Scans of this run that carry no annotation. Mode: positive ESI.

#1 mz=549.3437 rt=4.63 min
195.1387 / 2
197.0776 / 2
299.1758 / 51
300.1829 / 100
301.1852 / 22
302.1853 / 4
424.2597 / 17
425.2670 / 23
426.2738 / 7
546.3305 / 3
547.3138 / 3
547.3619 / 3
549.3434 / 37

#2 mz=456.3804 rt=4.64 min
142.1232 / 22
143.1268 / 7
155.1157 / 8
160.0959 / 11
163.0409 / 8
171.1530 / 10
173.1332 / 7
176.1502 / 8
195.0966 / 7
237.1115 / 7
267.1168 / 7
269.1369 / 10
280.2300 / 11
298.2375 / 100
299.2353 / 16
439.3544 / 70
440.3582 / 18
456.3808 / 83

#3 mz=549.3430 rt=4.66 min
123.0390 / 12
126.0915 / 7
161.0945 / 6
253.1377 / 8
275.2021 / 8
299.1758 / 33
300.1826 / 100
301.1884 / 23
310.0925 / 7
382.2386 / 9
424.2632 / 20
425.2594 / 16
426.2679 / 15
483.3216 / 7
529.3387 / 7
547.3063 / 8
547.3409 / 15
549.3429 / 50

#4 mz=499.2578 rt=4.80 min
123.0416 / 3
213.0818 / 3
231.0891 / 3
235.1234 / 2
251.0956 / 5
253.1375 / 3
269.1054 / 39
270.1070 / 5
287.1164 / 61
288.1210 / 11
289.1152 / 3
305.1263 / 100
306.1306 / 15
307.1288 / 3
323.1358 / 11
386.2733 / 7
404.2750 / 6
499.2564 / 14

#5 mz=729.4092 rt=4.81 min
137.0576 / 3
188.0673 / 3
269.1055 / 8
279.1357 / 3
287.1178 / 25
288.1149 / 8
305.1265 / 41
306.1291 / 4
323.1366 / 3
365.1564 / 4
397.1800 / 3
499.1948 / 4
499.2576 / 100
500.2579 / 17
501.2604 / 9
517.2654 / 5
518.2733 / 5
726.4261 / 3

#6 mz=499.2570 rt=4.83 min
81.0307 / 17
91.0555 / 16
123.0407 / 36
131.0687 / 17
149.0591 / 21
153.0527 / 16
179.1138 / 19
223.0957 / 32
251.1251 / 20
269.1015 / 21
287.1155 / 58
295.0854 / 15
305.1275 / 100
311.1461 / 16
386.2715 / 39
404.2795 / 44
462.2652 / 16
497.2625 / 26

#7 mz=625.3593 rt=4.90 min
156.1737 / 3
295.1082 / 3
331.9505 / 2
393.9731 / 3
455.9874 / 2
475.9953 / 3
477.9881 / 5
540.0085 / 13
541.0091 / 3
558.0153 / 5
622.0293 / 100
623.0321 / 22

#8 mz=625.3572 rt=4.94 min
393.9707 / 2
413.9784 / 2
455.9872 / 3
475.9959 / 3
477.9892 / 4
540.0067 / 12
558.0154 / 3
622.0293 / 100
623.0325 / 25

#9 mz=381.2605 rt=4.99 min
121.0989 / 20
202.1101 / 13
237.1161 / 12
307.1555 / 13
363.2554 / 36
365.2636 / 11
379.2424 / 16
381.2637 / 100

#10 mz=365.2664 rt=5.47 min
123.0785 / 5
363.2474 / 10
365.2661 / 100

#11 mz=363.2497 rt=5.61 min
275.1583 / 4
363.2491 / 100

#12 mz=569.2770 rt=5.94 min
137.0929 / 5
179.0691 / 5
181.0806 / 7
195.1333 / 4
211.0959 / 5
221.1122 / 4
237.1097 / 7
248.1759 / 4
253.1405 / 4
267.1275 / 4
291.1566 / 5
319.1868 / 4
523.2303 / 4
541.2932 / 5
567.2539 / 6
567.3031 / 5
569.2751 / 100

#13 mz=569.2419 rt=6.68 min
147.1179 / 7
478.2709 / 5
495.2707 / 6
523.2708 / 11
524.2735 / 6
525.2754 / 7
567.2509 / 13
567.3652 / 9
569.2406 / 100

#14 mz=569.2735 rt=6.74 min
115.0756 / 3
123.0367 / 3
133.1014 / 3
197.1379 / 3
209.0769 / 4
239.0564 / 3
251.1282 / 3
419.1745 / 3
497.2897 / 5
522.2136 / 3
523.2786 / 5
541.2764 / 5
567.3641 / 4
569.2787 / 100

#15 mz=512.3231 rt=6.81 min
95.0856 / 6
97.0647 / 6
102.0649 / 7
123.0403 / 6
147.0779 / 7
163.0696 / 6
165.0539 / 8
181.0856 / 7
223.0943 / 7
237.1062 / 6
255.2313 / 12
312.2879 / 25
509.2653 / 5
509.3106 / 10
512.3238 / 100

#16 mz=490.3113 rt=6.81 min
107.0871 / 7
133.0862 / 8
137.0563 / 10
181.0791 / 7
193.0824 / 6
209.0789 / 7
209.1195 / 7
481.2611 / 5
490.3132 / 100

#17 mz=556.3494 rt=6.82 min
89.0588 / 6
123.0400 / 10
123.0781 / 11
137.0582 / 7
179.0651 / 6
209.0799 / 6
237.1109 / 10
339.1990 / 6
523.2684 / 6
524.2786 / 6
526.2863 / 5
553.2831 / 48
553.3629 / 6
553.3902 / 9
554.2838 / 33
554.3538 / 6
556.3505 / 100

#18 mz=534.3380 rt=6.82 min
133.0845 / 10
195.0972 / 5
531.3102 / 6
534.3357 / 100

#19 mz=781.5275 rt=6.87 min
121.1065 / 3
277.2126 / 3
371.1656 / 4
781.5272 / 100

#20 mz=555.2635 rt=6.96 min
123.0397 / 10
165.0518 / 5
171.1175 / 6
179.1111 / 6
181.0797 / 8
237.1119 / 9
295.1475 / 5
311.1441 / 7
464.2228 / 6
465.2236 / 18
466.2249 / 7
497.2578 / 5
523.2640 / 12
537.2479 / 11
552.2735 / 6
553.2775 / 73
553.3818 / 11
555.2579 / 100

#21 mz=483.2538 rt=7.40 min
147.1153 / 5
155.0089 / 6
181.0811 / 7
193.0791 / 5
201.1181 / 6
207.0990 / 5
235.1257 / 6
237.1077 / 12
253.1062 / 6
255.1185 / 5
295.1472 / 7
351.1797 / 5
481.2649 / 15
481.3648 / 100

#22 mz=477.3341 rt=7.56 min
123.0389 / 41
475.3369 / 52
477.3394 / 100

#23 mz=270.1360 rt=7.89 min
188.0819 / 17
195.0927 / 24
196.0997 / 14
202.1020 / 10
203.1060 / 29
204.1140 / 14
209.0912 / 17
210.1114 / 15
218.0930 / 13
218.1269 / 35
225.1007 / 13
225.1367 / 10
230.0949 / 23
231.1205 / 16
233.1130 / 11
238.1352 / 10
240.1245 / 100
252.1262 / 29

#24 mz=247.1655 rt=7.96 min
107.0585 / 9
124.0852 / 100
125.0905 / 8
148.0876 / 20
165.1096 / 6
182.0797 / 7
189.1075 / 7
196.0988 / 15
197.1084 / 6
203.1154 / 7
211.1207 / 6
218.1302 / 17

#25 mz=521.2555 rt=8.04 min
235.1257 / 1
295.1519 / 1
433.1983 / 1
433.2364 / 1
434.2480 / 1
448.2304 / 1
448.2712 / 1
449.2682 / 3
450.2728 / 1
461.2328 / 1
462.2419 / 6
463.2466 / 3
478.2356 / 1
493.2593 / 4
494.2611 / 2
506.2339 / 2
519.2619 / 20
521.2548 / 100

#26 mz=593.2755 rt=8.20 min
80.9457 / 2
123.0405 / 2
193.0818 / 3
197.0782 / 2
267.1213 / 2
459.2237 / 2
460.2223 / 4
461.2286 / 2
463.2281 / 2
505.2315 / 2
533.2551 / 15
534.2541 / 10
535.2646 / 5
536.2676 / 3
590.3990 / 2
591.3814 / 2
591.4266 / 2
593.2753 / 100

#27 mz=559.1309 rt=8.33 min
123.0405 / 6
181.0809 / 9
195.0948 / 5
196.1009 / 4
197.0815 / 5
223.0607 / 4
223.0855 / 4
225.0619 / 6
227.0374 / 4
237.1062 / 8
255.1204 / 4
267.1201 / 4
295.1511 / 6
302.2137 / 3
357.0721 / 4
411.1957 / 4
557.2764 / 5
559.1292 / 100

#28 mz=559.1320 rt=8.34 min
79.0523 / 3
123.0410 / 10
137.0573 / 4
177.0906 / 3
179.1032 / 3
181.0862 / 4
195.0959 / 6
197.0738 / 4
209.0776 / 4
221.1130 / 4
223.0828 / 3
237.1040 / 3
255.1171 / 3
295.1494 / 7
323.1511 / 3
556.2896 / 3
557.3268 / 3
559.1311 / 100

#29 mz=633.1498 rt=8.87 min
123.0361 / 8
123.0803 / 6
137.0558 / 5
184.8859 / 4
195.1031 / 4
197.0777 / 5
209.1157 / 5
211.0842 / 5
215.0648 / 4
225.0671 / 5
237.1124 / 5
295.1505 / 7
311.1415 / 4
329.1552 / 4
355.0785 / 5
369.1794 / 4
631.3311 / 8
633.1489 / 100

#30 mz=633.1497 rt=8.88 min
123.0396 / 5
137.0542 / 3
169.0425 / 3
195.0980 / 4
223.0555 / 3
225.0417 / 3
235.1341 / 3
237.1106 / 6
255.1227 / 4
287.0125 / 3
295.1502 / 3
301.0598 / 4
311.1406 / 5
323.1498 / 3
329.1597 / 4
357.0670 / 8
501.2616 / 3
633.1493 / 100

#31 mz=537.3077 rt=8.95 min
123.0409 / 15
137.0530 / 7
177.0887 / 9
179.0663 / 6
181.0839 / 9
195.1008 / 7
197.0816 / 8
209.0771 / 14
223.0929 / 10
235.1273 / 7
251.1210 / 9
282.2756 / 10
295.1504 / 9
337.1664 / 9
351.1853 / 8
535.2709 / 23
535.3523 / 14
537.3076 / 100

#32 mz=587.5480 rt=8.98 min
123.0407 / 5
179.1026 / 5
181.0846 / 10
184.8884 / 6
197.0782 / 15
211.0919 / 5
221.1124 / 5
255.1165 / 5
265.0994 / 7
267.1164 / 4
285.1335 / 4
295.1588 / 6
309.1582 / 5
311.1490 / 7
585.3051 / 5
585.4095 / 6
585.4430 / 5
587.5504 / 100

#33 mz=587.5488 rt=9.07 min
123.0386 / 6
123.0826 / 4
137.0958 / 4
179.0681 / 5
181.0823 / 13
184.8891 / 4
195.0980 / 5
197.0741 / 4
209.0755 / 5
237.1095 / 4
251.1218 / 4
267.1191 / 6
321.1376 / 3
343.1727 / 3
587.5508 / 100

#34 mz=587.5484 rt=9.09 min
121.0592 / 3
123.0408 / 5
137.0574 / 4
181.0870 / 6
195.0967 / 4
197.0816 / 9
209.0770 / 9
211.0915 / 4
237.1078 / 10
255.1194 / 4
267.1181 / 8
271.1145 / 4
295.1512 / 8
325.1605 / 5
459.2357 / 4
585.3671 / 5
587.5504 / 100

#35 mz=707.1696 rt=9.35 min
123.0410 / 7
137.0534 / 3
139.0702 / 3
177.0899 / 3
179.0688 / 3
181.0852 / 9
197.0776 / 8
211.0959 / 3
223.0632 / 5
223.0883 / 3
237.1057 / 7
277.1411 / 3
351.1779 / 4
357.0744 / 4
423.2003 / 4
705.3608 / 5
705.5044 / 5
707.1689 / 100

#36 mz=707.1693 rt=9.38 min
123.0383 / 4
137.0585 / 2
181.0817 / 3
193.0830 / 2
195.0965 / 2
197.0753 / 2
209.0758 / 3
223.0636 / 3
223.1010 / 3
285.0101 / 2
337.1631 / 3
351.1766 / 2
356.0686 / 3
357.0697 / 4
359.0264 / 2
365.1928 / 2
705.3793 / 2
707.1682 / 100

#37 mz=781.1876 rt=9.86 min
123.0397 / 6
137.0554 / 4
179.0676 / 4
181.0817 / 6
197.0798 / 5
211.0940 / 3
251.1200 / 4
299.0688 / 3
325.1537 / 4
355.0684 / 7
356.0742 / 4
357.0687 / 5
367.1683 / 4
369.1954 / 4
381.1853 / 4
385.1811 / 3
433.1988 / 3
781.1857 / 100

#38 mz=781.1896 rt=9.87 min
123.0414 / 18
137.0561 / 5
179.1067 / 5
195.1026 / 6
209.0761 / 6
211.0912 / 9
237.1079 / 7
285.0081 / 5
351.1780 / 6
355.0717 / 6
356.0676 / 6
357.0779 / 11
367.1735 / 5
381.1858 / 6
425.2131 / 5
441.2079 / 5
779.3877 / 5
781.1855 / 100

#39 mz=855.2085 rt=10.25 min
137.0574 / 5
181.0833 / 4
209.0766 / 4
223.0632 / 4
237.1143 / 5
253.1021 / 3
283.1153 / 3
299.0643 / 5
311.1472 / 4
355.0691 / 11
356.0674 / 4
357.0652 / 7
360.0326 / 4
371.0960 / 3
385.1868 / 3
441.2049 / 3
853.4545 / 4
855.2051 / 100

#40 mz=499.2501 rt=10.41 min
121.0619 / 19
123.0409 / 100
137.0553 / 33
177.0878 / 20
179.0676 / 22
181.0831 / 51
195.0976 / 26
197.0768 / 30
223.0929 / 24
235.1317 / 30
237.1090 / 78
251.1237 / 27
253.1363 / 18
295.1501 / 42
309.1712 / 20
311.1453 / 20
325.1604 / 21
497.2711 / 42

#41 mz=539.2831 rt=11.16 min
123.0404 / 41
137.0553 / 22
165.0507 / 22
179.0675 / 21
181.0816 / 28
193.0827 / 22
195.0990 / 34
209.0790 / 27
235.1315 / 27
237.1084 / 48
251.1243 / 31
277.1383 / 24
282.2784 / 100
283.2776 / 23
295.1514 / 38
351.1758 / 30
537.2852 / 26
539.2821 / 35

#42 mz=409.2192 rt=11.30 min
123.0412 / 28
177.0879 / 19
179.0662 / 41
179.1035 / 23
193.0821 / 14
195.0972 / 27
209.0780 / 25
221.1126 / 17
223.0935 / 42
237.1092 / 100
238.1128 / 15
251.1238 / 20
291.1555 / 21
293.1345 / 15
349.1589 / 18
351.1770 / 35
407.2036 / 19
409.2184 / 39

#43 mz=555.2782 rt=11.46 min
123.0405 / 68
137.0554 / 36
165.0515 / 40
177.0886 / 31
181.0811 / 64
193.0840 / 43
195.0998 / 68
197.0788 / 35
209.0784 / 35
237.1082 / 100
251.1288 / 42
267.1202 / 36
295.1508 / 75
309.1679 / 37
311.1418 / 28
552.6299 / 30
553.2985 / 47
555.2772 / 43

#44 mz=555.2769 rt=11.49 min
123.0401 / 100
137.0567 / 48
181.0822 / 61
193.0854 / 35
195.0982 / 64
197.0792 / 41
209.0771 / 41
216.9224 / 28
223.0929 / 33
235.1282 / 38
237.1087 / 95
251.1249 / 35
295.1518 / 62
309.1676 / 35
311.1461 / 40
552.6361 / 33
553.3010 / 44
555.2852 / 36

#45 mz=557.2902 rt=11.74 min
123.0400 / 93
137.0572 / 55
158.9627 / 42
165.0499 / 38
181.0823 / 100
193.0834 / 56
195.0971 / 62
197.0787 / 57
209.0766 / 46
223.0962 / 43
235.1304 / 44
237.1089 / 96
251.1252 / 37
295.1507 / 54
309.1690 / 36
311.1438 / 38
351.1768 / 40
557.2925 / 38

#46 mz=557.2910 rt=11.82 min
123.0399 / 87
137.0580 / 29
158.9623 / 40
181.0807 / 76
195.0983 / 61
197.0766 / 50
209.0784 / 46
223.0937 / 40
226.9482 / 40
235.1320 / 33
237.1090 / 100
253.1029 / 34
255.1185 / 33
295.1512 / 65
311.1443 / 43
353.1553 / 30
555.2856 / 37
557.2905 / 40

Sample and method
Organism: Ceratotherium simum simum
Acquired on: maXis
Study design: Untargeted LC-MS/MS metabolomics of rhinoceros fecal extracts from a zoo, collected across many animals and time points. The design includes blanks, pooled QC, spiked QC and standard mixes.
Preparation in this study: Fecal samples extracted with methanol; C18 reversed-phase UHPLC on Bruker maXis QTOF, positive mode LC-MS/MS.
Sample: material: feces; method: C18 UHPLC, Bruker maXis QTOF, positive mode; extract: methanol
Title: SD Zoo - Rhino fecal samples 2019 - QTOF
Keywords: rhino, transition, fecal metabolome
